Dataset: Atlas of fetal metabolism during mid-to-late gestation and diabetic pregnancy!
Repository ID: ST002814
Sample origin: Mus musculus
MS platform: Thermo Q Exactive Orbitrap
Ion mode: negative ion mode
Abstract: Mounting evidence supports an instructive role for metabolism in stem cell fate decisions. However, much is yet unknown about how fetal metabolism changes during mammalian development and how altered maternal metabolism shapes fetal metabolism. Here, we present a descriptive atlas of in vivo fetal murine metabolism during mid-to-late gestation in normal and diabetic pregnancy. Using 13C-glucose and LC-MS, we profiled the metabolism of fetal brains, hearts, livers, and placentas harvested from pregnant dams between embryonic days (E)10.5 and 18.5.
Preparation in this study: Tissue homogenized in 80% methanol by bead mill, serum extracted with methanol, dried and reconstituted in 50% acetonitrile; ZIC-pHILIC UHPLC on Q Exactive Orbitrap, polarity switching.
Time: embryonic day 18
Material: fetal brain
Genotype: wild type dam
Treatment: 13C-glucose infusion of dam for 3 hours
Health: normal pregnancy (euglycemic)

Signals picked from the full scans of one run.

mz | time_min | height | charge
398.1274 | 8.61 | 1.2e5 | -
323.0754 | 8.61 | 8.8e4 | -
492.0629 | 8.61 | 7.0e4 | -
730.0369 | 8.61 | 5.0e4 | -
888.1062 | 8.61 | 4.7e4 | -
182.9949 | 8.61 | 3.9e4 | -
339.0545 | 8.61 | 3.1e4 | -
117.0035 | 8.61 | 2.9e4 | -
330.0685 | 8.61 | 2.9e4 | -
849.0737 | 8.67 | 1.2e5 | -
180.0024 | 8.67 | 7.0e4 | -
260.0869 | 8.67 | 6.4e4 | -
990.0914 | 8.67 | 6.4e4 | -
78.9495 | 8.67 | 4.1e4 | -
539.1451 | 8.67 | 3.6e4 | -
464.0933 | 8.67 | 2.9e4 | -
140.0361 | 8.67 | 2.6e4 | -
332.0367 | 8.67 | 2.6e4 | -
177.9656 | 8.67 | 2.4e4 | -
192.0117 | 8.67 | 2.1e4 | -
605.1110 | 8.67 | 1.9e4 | -
127.0745 | 8.67 | 1.8e4 | -
986.1201 | 8.72 | 1.8e5 | 1
141.0069 | 8.72 | 1.8e5 | -
140.0024 | 8.72 | 1.8e5 | -
219.9761 | 8.72 | 1.8e5 | -
140.0143 | 8.72 | 1.7e5 | -
233.0759 | 8.72 | 1.4e5 | -
140.0170 | 8.72 | 1.2e5 | -
140.0008 | 8.72 | 1.0e5 | -
585.0484 | 8.72 | 8.7e4 | -
139.9959 | 8.72 | 8.4e4 | -
447.0923 | 8.72 | 6.4e4 | -
179.9897 | 8.72 | 6.0e4 | -
276.0817 | 8.72 | 5.4e4 | -
282.0256 | 8.72 | 4.5e4 | -
195.9673 | 8.72 | 4.3e4 | -
78.9647 | 8.72 | 4.1e4 | -
172.0231 | 8.72 | 4.1e4 | -
467.0876 | 8.72 | 4.0e4 | -
95.9595 | 8.72 | 3.4e4 | -
118.9966 | 8.72 | 2.5e4 | -
350.0470 | 8.72 | 2.0e4 | -
166.0421 | 8.72 | 1.9e4 | -
166.0642 | 8.72 | 1.9e4 | -
199.0956 | 8.72 | 1.5e4 | -
444.0288 | 8.77 | 2.2e5 | -
140.0256 | 8.77 | 1.8e5 | -
139.9985 | 8.77 | 1.7e5 | -
140.0210 | 8.77 | 1.4e5 | -
351.0971 | 8.77 | 1.3e5 | -
139.9873 | 8.77 | 1.2e5 | -
340.9950 | 8.77 | 1.1e5 | -
167.9952 | 8.77 | 9.1e4 | -
140.0186 | 8.77 | 8.9e4 | -
726.0659 | 8.77 | 8.1e4 | -
295.0792 | 8.77 | 7.7e4 | -
867.0826 | 8.77 | 6.9e4 | -
223.9921 | 8.77 | 6.0e4 | -
201.0498 | 8.77 | 5.9e4 | -
231.0255 | 8.77 | 3.8e4 | -
269.0889 | 8.77 | 3.6e4 | -
464.0024 | 8.77 | 3.2e4 | -
156.0647 | 8.77 | 2.1e4 | -
448.1101 | 8.77 | 1.9e4 | -
219.0602 | 8.83 | 1.9e5 | -
362.0768 | 8.83 | 1.8e5 | -
407.1043 | 8.83 | 1.5e5 | -
140.0330 | 8.83 | 1.2e5 | -
140.0537 | 8.83 | 1.2e5 | -
217.9871 | 8.83 | 1.2e5 | -
102.0258 | 8.83 | 1.1e5 | -
148.0224 | 8.83 | 9.5e4 | -
303.0924 | 8.83 | 8.4e4 | -
182.9372 | 8.83 | 7.4e4 | -
139.9855 | 8.83 | 7.2e4 | -
103.0292 | 8.83 | 5.4e4 | -
149.0256 | 8.83 | 3.0e4 | -
160.0230 | 8.83 | 2.9e4 | -
302.9983 | 8.83 | 2.9e4 | -
161.0069 | 8.83 | 2.5e4 | -
136.0219 | 8.88 | 2.1e5 | -
661.0413 | 8.88 | 1.5e5 | -
520.0230 | 8.88 | 1.2e5 | -
246.0712 | 8.88 | 1.1e5 | -
274.1390 | 8.88 | 4.6e4 | -
223.0540 | 8.88 | 3.1e4 | -
105.9340 | 8.88 | 1.8e4 | -
364.0626 | 8.93 | 1.5e5 | -
617.9991 | 8.93 | 1.5e5 | -
203.0652 | 8.93 | 1.3e5 | -
400.9868 | 8.93 | 1.3e5 | -
715.9759 | 8.93 | 1.2e5 | -
476.9811 | 8.93 | 1.2e5 | -
103.0018 | 8.93 | 1.2e5 | -
297.9532 | 8.93 | 9.7e4 | -
240.0164 | 8.93 | 9.2e4 | -
336.0674 | 8.93 | 9.0e4 | -
400.0385 | 8.93 | 6.8e4 | -
281.9345 | 8.93 | 6.7e4 | -
342.0546 | 8.93 | 5.9e4 | -
377.9189 | 8.93 | 4.0e4 | -
210.0059 | 8.93 | 3.8e4 | -
232.0201 | 8.93 | 3.8e4 | -
182.9788 | 8.93 | 3.7e4 | -
260.1230 | 8.93 | 3.5e4 | -
182.9448 | 8.93 | 2.9e4 | -
357.9449 | 8.98 | 1.9e5 | -
96.9563 | 8.98 | 1.7e5 | -
326.9863 | 8.98 | 1.6e5 | -
259.9688 | 8.98 | 1.6e5 | -
291.0103 | 8.98 | 1.4e5 | -
431.0333 | 8.98 | 9.5e4 | -
574.9574 | 8.98 | 9.5e4 | -
287.9930 | 8.98 | 7.5e4 | -
420.0186 | 8.98 | 7.3e4 | -
503.1580 | 8.98 | 7.1e4 | -
498.9637 | 8.98 | 6.5e4 | -
258.9901 | 8.98 | 6.3e4 | -
96.9612 | 8.98 | 5.2e4 | -
270.9842 | 8.98 | 5.1e4 | -
445.0157 | 8.98 | 4.8e4 | -
596.9396 | 8.98 | 4.2e4 | -
379.0660 | 8.98 | 4.2e4 | -
194.9948 | 8.98 | 4.1e4 | -
463.1107 | 8.98 | 3.2e4 | -
122.9049 | 9.03 | 1.9e5 | -
387.1147 | 9.03 | 1.8e5 | -
433.9394 | 9.03 | 1.7e5 | -
179.0442 | 9.03 | 1.7e5 | -
397.0766 | 9.03 | 1.6e5 | -
523.9946 | 9.03 | 1.5e5 | -
135.0096 | 9.03 | 8.4e4 | -
137.9385 | 9.03 | 8.1e4 | -
194.9328 | 9.03 | 7.9e4 | -
531.9154 | 9.03 | 7.8e4 | -
176.9271 | 9.03 | 6.7e4 | -
96.9630 | 9.03 | 6.2e4 | -
139.0049 | 9.03 | 6.1e4 | -
179.0417 | 9.03 | 5.8e4 | -
96.9804 | 9.03 | 5.5e4 | -
105.0174 | 9.03 | 5.2e4 | -
272.9998 | 9.03 | 4.9e4 | -
601.1342 | 9.03 | 4.8e4 | -
396.0802 | 9.03 | 4.3e4 | -
298.8588 | 9.03 | 4.2e4 | -
264.0375 | 9.08 | 1.7e5 | -
366.1063 | 9.08 | 1.6e5 | -
134.0317 | 9.08 | 1.5e5 | -
336.8686 | 9.08 | 1.5e5 | -
201.0360 | 9.08 | 1.5e5 | -
609.0609 | 9.08 | 1.5e5 | -
398.9526 | 9.08 | 1.3e5 | -
133.0221 | 9.08 | 1.3e5 | -
543.0257 | 9.08 | 1.2e5 | -
163.0228 | 9.08 | 1.2e5 | -
455.9217 | 9.08 | 1.2e5 | -
255.9109 | 9.08 | 1.1e5 | -
261.0361 | 9.08 | 1.1e5 | -
135.0364 | 9.08 | 1.1e5 | -
239.0752 | 9.08 | 1.0e5 | -
133.0053 | 9.08 | 1.0e5 | -
132.9908 | 9.08 | 1.0e5 | -
225.0596 | 9.08 | 9.8e4 | -
261.0056 | 9.08 | 9.1e4 | -
318.8581 | 9.08 | 8.6e4 | -
335.0991 | 9.08 | 8.3e4 | -
133.0001 | 9.08 | 8.3e4 | -
496.9287 | 9.08 | 7.9e4 | -
414.8429 | 9.08 | 7.8e4 | -
694.9151 | 9.08 | 7.7e4 | -
268.9814 | 9.08 | 7.6e4 | -
132.9710 | 9.08 | 7.5e4 | -
206.0649 | 9.08 | 7.2e4 | -
512.8183 | 9.08 | 7.2e4 | -
256.9083 | 9.08 | 6.8e4 | -
320.9786 | 9.08 | 6.6e4 | -
141.0172 | 9.08 | 6.4e4 | -
300.9764 | 9.08 | 5.7e4 | -
553.8976 | 9.08 | 5.3e4 | -
460.9931 | 9.08 | 4.7e4 | -
280.0113 | 9.08 | 4.4e4 | -
232.9776 | 9.08 | 4.4e4 | -
394.8432 | 9.08 | 4.0e4 | -
134.0367 | 9.08 | 3.1e4 | -
215.0309 | 9.08 | 3.0e4 | -
179.0824 | 9.13 | 2.2e5 | -
96.9573 | 9.13 | 2.2e5 | -
412.8792 | 9.13 | 2.2e5 | -
352.8876 | 9.13 | 1.9e5 | -
355.0078 | 9.13 | 1.8e5 | -
194.9767 | 9.13 | 1.8e5 | -
276.0230 | 9.13 | 1.8e5 | -
118.0118 | 9.13 | 1.7e5 | -
308.0554 | 9.13 | 1.6e5 | -
324.0711 | 9.13 | 1.5e5 | 1
396.9887 | 9.13 | 1.5e5 | -
439.0823 | 9.13 | 1.2e5 | -
272.9220 | 9.13 | 1.1e5 | -
276.9800 | 9.13 | 1.1e5 | -
